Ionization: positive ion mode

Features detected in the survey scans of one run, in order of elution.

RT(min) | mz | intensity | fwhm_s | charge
5.91 | 112.012 | 2.2e1 | 5 | -
5.92 | 237.952 | 5.5e1 | 4 | -
5.92 | 111.975 | 1.4e1 | 5 | -
5.94 | 358.140 | 2.9e1 | 6 | -
5.94 | 111.517 | 1.2e1 | 3 | -
5.95 | 100.507 | 1.7e1 | 27 | -
5.96 | 169.978 | 1.3e1 | 5 | -
5.97 | 115.964 | 1.7e1 | 12 | -
5.98 | 186.955 | 4.2e1 | 12 | -
5.99 | 111.983 | 2.7e1 | 3 | -
5.99 | 114.965 | 9.1e0 | 4 | -
6.01 | 110.019 | 1.8e1 | 6 | -
6.04 | 469.099 | 1.7e1 | 5 | -
6.04 | 1310.279 | 1.0e1 | 4 | -
6.05 | 681.171 | 1.0e1 | 3 | -
6.06 | 631.165 | 1.6e1 | 5 | -
6.06 | 114.974 | 1.5e1 | 5 | -
6.06 | 186.960 | 4.9e1 | 6 | -
6.06 | 111.980 | 2.1e1 | 4 | -
6.09 | 156.969 | 1.1e1 | 6 | -
6.10 | 130.965 | 5.9e1 | 53 | -
6.10 | 659.193 | 5.6e1 | 6 | -
6.10 | 829.261 | 1.1e1 | 7 | -
6.11 | 331.080 | 2.8e1 | 7 | -
6.11 | 671.197 | 3.9e1 | 5 | -
6.11 | 793.259 | 1.0e1 | 3 | -
6.12 | 527.142 | 2.5e1 | 4 | -
6.13 | 691.206 | 2.0e1 | 5 | -
6.14 | 149.955 | 1.0e1 | 5 | -
6.15 | 393.075 | 2.0e1 | 4 | -
6.15 | 207.065 | 1.2e1 | 4 | -
6.16 | 719.204 | 1.0e1 | 3 | -
6.17 | 169.974 | 1.4e1 | 5 | -
6.17 | 112.958 | 1.3e1 | 6 | -
6.18 | 139.984 | 1.4e1 | 8 | -
6.20 | 158.000 | 2.0e1 | 7 | -
6.21 | 557.169 | 2.6e1 | 6 | -
6.21 | 110.016 | 1.8e1 | 7 | -
6.21 | 145.928 | 1.4e1 | 3 | -
6.22 | 117.932 | 1.0e1 | 5 | -
6.25 | 130.008 | 1.0e1 | 6 | -
6.26 | 558.153 | 1.3e1 | 4 | -
6.26 | 479.127 | 1.3e1 | 3 | -
6.27 | 113.961 | 6.3e1 | 10 | -
6.27 | 141.958 | 3.8e1 | 26 | -
6.27 | 115.964 | 1.7e1 | 13 | -
6.27 | 110.019 | 1.6e1 | 6 | -
6.27 | 115.073 | 1.4e1 | 4 | -
6.28 | 139.986 | 1.3e1 | 4 | -
6.28 | 182.970 | 1.1e1 | 4 | -
6.29 | 509.130 | 2.0e1 | 4 | -
6.30 | 331.079 | 2.6e1 | 5 | -
6.30 | 100.507 | 1.5e1 | 19 | -
6.31 | 430.125 | 5.3e1 | 6 | -
6.31 | 141.956 | 3.7e1 | 6 | -
6.31 | 112.017 | 2.3e1 | 6 | -
6.31 | 241.883 | 1.0e1 | 8 | -
6.32 | 711.189 | 1.3e1 | 5 | -
6.34 | 683.353 | 1.7e1 | 5 | -
6.35 | 179.142 | 2.8e1 | 6 | -
6.35 | 431.133 | 2.4e1 | 2 | -
6.35 | 847.227 | 1.3e1 | 3 | -
6.36 | 161.132 | 2.0e1 | 5 | -
6.37 | 669.186 | 2.5e1 | 4 | -
6.37 | 117.938 | 1.5e1 | 4 | -
6.40 | 186.957 | 4.7e1 | 4 | -
6.41 | 547.287 | 3.3e1 | 4 | 1
6.42 | 156.965 | 1.1e1 | 6 | -
6.43 | 281.222 | 2.0e1 | 3 | -
6.43 | 157.998 | 1.3e1 | 3 | -
6.44 | 873.170 | 5.9e1 | 8 | 1
6.44 | 195.134 | 1.2e1 | 5 | -
6.45 | 112.957 | 2.1e1 | 15 | -
6.46 | 112.016 | 2.3e1 | 5 | -
6.47 | 130.967 | 6.5e1 | 24 | -
6.47 | 143.960 | 1.1e1 | 2 | -
6.49 | 111.983 | 2.3e1 | 22 | -
6.49 | 158.003 | 1.5e1 | 8 | -
6.50 | 169.978 | 1.7e1 | 8 | -
6.51 | 419.088 | 3.5e1 | 6 | -
6.52 | 186.957 | 5.8e1 | 3 | -
6.54 | 171.993 | 1.4e1 | 6 | -
6.57 | 241.880 | 1.6e1 | 7 | -
6.57 | 126.964 | 1.0e1 | 5 | -
6.58 | 141.955 | 4.6e1 | 4 | -
6.58 | 115.965 | 1.8e1 | 5 | -
6.58 | 112.953 | 1.6e1 | 7 | -
6.59 | 186.954 | 4.5e1 | 4 | -
6.59 | 100.508 | 2.2e1 | 28 | -
6.62 | 549.304 | 2.0e1 | 4 | -
6.66 | 130.965 | 6.3e1 | 18 | -
6.66 | 112.013 | 2.6e1 | 29 | -
6.66 | 143.957 | 1.6e1 | 11 | -
6.66 | 241.875 | 1.5e1 | 6 | -
6.66 | 271.196 | 1.1e1 | 4 | -
6.69 | 186.957 | 5.2e1 | 8 | -
6.71 | 186.955 | 5.2e1 | 6 | -
6.71 | 115.961 | 1.6e1 | 6 | -
6.73 | 112.017 | 2.7e1 | 5 | -
6.74 | 141.959 | 4.6e1 | 12 | -
6.75 | 149.956 | 1.6e1 | 4 | -
6.76 | 158.001 | 1.8e1 | 5 | -
6.77 | 112.014 | 3.2e1 | 21 | -
6.77 | 115.964 | 2.2e1 | 3 | -
6.77 | 112.952 | 1.7e1 | 6 | -
6.77 | 241.872 | 9.5e0 | 4 | -
6.81 | 145.931 | 1.7e1 | 11 | -
6.82 | 130.007 | 1.3e1 | 4 | -
6.83 | 169.976 | 1.9e1 | 6 | -
6.84 | 130.965 | 6.8e1 | 70 | -
6.86 | 159.960 | 1.7e1 | 8 | -
6.87 | 114.967 | 1.5e1 | 7 | -
6.88 | 115.969 | 1.7e1 | 4 | -
6.88 | 111.980 | 3.0e1 | 5 | -
6.91 | 117.932 | 1.4e1 | 11 | -
6.92 | 110.017 | 2.6e1 | 23 | -
6.92 | 182.977 | 1.9e1 | 5 | -
6.92 | 143.953 | 1.1e1 | 8 | -
6.93 | 102.020 | 1.0e1 | 5 | -
6.95 | 117.936 | 1.7e1 | 5 | -
6.97 | 159.957 | 1.4e1 | 6 | -
6.98 | 285.163 | 1.5e1 | 8 | -
6.98 | 171.992 | 1.3e1 | 4 | -
6.99 | 599.297 | 2.7e1 | 6 | -
6.99 | 140.998 | 1.0e1 | 4 | -
6.99 | 130.005 | 9.3e0 | 5 | -
7.00 | 111.986 | 2.4e1 | 5 | -
7.01 | 111.517 | 1.4e1 | 4 | -
7.02 | 158.003 | 1.3e1 | 4 | -
7.02 | 600.301 | 1.2e1 | 6 | -
7.04 | 145.932 | 1.8e1 | 5 | -
7.05 | 143.957 | 1.3e1 | 9 | -
7.06 | 497.148 | 2.1e1 | 5 | -
7.07 | 332.086 | 5.2e1 | 5 | -
7.07 | 141.964 | 4.4e1 | 3 | -
7.08 | 112.014 | 3.2e1 | 14 | -
7.10 | 186.956 | 5.6e1 | 30 | -
7.10 | 171.993 | 1.4e1 | 5 | -
7.11 | 115.962 | 2.0e1 | 19 | -
7.12 | 549.117 | 1.6e1 | 6 | -
7.14 | 169.969 | 1.3e1 | 4 | -
7.14 | 159.115 | 1.2e1 | 5 | -
7.17 | 258.882 | 1.0e1 | 5 | -
7.18 | 301.065 | 1.9e1 | 5 | -
7.19 | 352.217 | 3.6e1 | 6 | -
7.19 | 149.132 | 2.4e1 | 7 | -
7.19 | 171.984 | 1.4e1 | 6 | -
7.20 | 711.357 | 2.5e1 | 6 | -
7.20 | 385.142 | 1.9e1 | 5 | -
7.21 | 163.035 | 1.2e1 | 6 | -
7.21 | 383.149 | 3.7e1 | 8 | -
7.22 | 159.961 | 1.5e1 | 5 | -
7.24 | 267.072 | 1.1e1 | 5 | -
7.25 | 241.882 | 1.7e1 | 3 | -
7.26 | 159.965 | 1.6e1 | 5 | -
7.26 | 149.953 | 1.1e1 | 3 | -
7.28 | 114.969 | 1.4e1 | 5 | -
7.30 | 112.961 | 1.6e1 | 2 | -
7.30 | 184.979 | 1.2e1 | 3 | -
7.31 | 111.982 | 2.8e1 | 8 | -
7.31 | 331.073 | 1.2e1 | 4 | -
7.32 | 141.958 | 3.8e1 | 6 | -
7.32 | 425.174 | 2.0e1 | 5 | -
7.35 | 154.984 | 2.2e1 | 3 | -
7.35 | 110.017 | 2.2e1 | 23 | -
7.36 | 169.976 | 1.9e1 | 4 | -
7.39 | 157.084 | 9.1e0 | 4 | -
7.41 | 128.949 | 6.7e1 | 6 | -
7.41 | 182.971 | 1.2e1 | 6 | -
7.42 | 186.956 | 5.8e1 | 7 | -
7.42 | 169.980 | 1.6e1 | 8 | -
7.42 | 114.969 | 1.5e1 | 5 | -
7.42 | 112.952 | 1.2e1 | 5 | -
7.42 | 401.174 | 1.6e1 | 6 | -
7.45 | 145.933 | 1.9e1 | 7 | -
7.45 | 157.998 | 1.7e1 | 8 | -
7.48 | 111.516 | 1.1e1 | 6 | -
7.48 | 111.980 | 3.1e1 | 8 | -
7.48 | 145.928 | 1.6e1 | 7 | -
7.48 | 159.966 | 1.6e1 | 5 | -
7.49 | 110.018 | 1.9e1 | 5 | -
7.49 | 147.114 | 1.6e1 | 3 | -
7.50 | 154.984 | 2.0e1 | 10 | -
7.50 | 100.503 | 1.5e1 | 8 | -
7.51 | 115.963 | 2.2e1 | 13 | -
7.53 | 153.967 | 1.1e1 | 5 | -
7.54 | 714.394 | 3.1e1 | 3 | -
7.54 | 278.214 | 1.3e1 | 3 | -
7.55 | 366.147 | 4.7e1 | 3 | -
7.55 | 159.111 | 1.9e1 | 3 | -
7.55 | 241.882 | 1.7e1 | 5 | -
7.55 | 257.227 | 1.4e1 | 4 | -
7.56 | 307.082 | 4.3e1 | 3 | -
7.56 | 159.958 | 1.0e1 | 5 | -
7.59 | 186.956 | 5.9e1 | 8 | -
7.59 | 147.113 | 2.1e1 | 4 | -
7.59 | 158.002 | 1.4e1 | 7 | -
7.59 | 308.095 | 1.0e1 | 5 | -
7.61 | 278.220 | 2.1e1 | 2 | -
7.61 | 112.518 | 1.1e1 | 8 | -
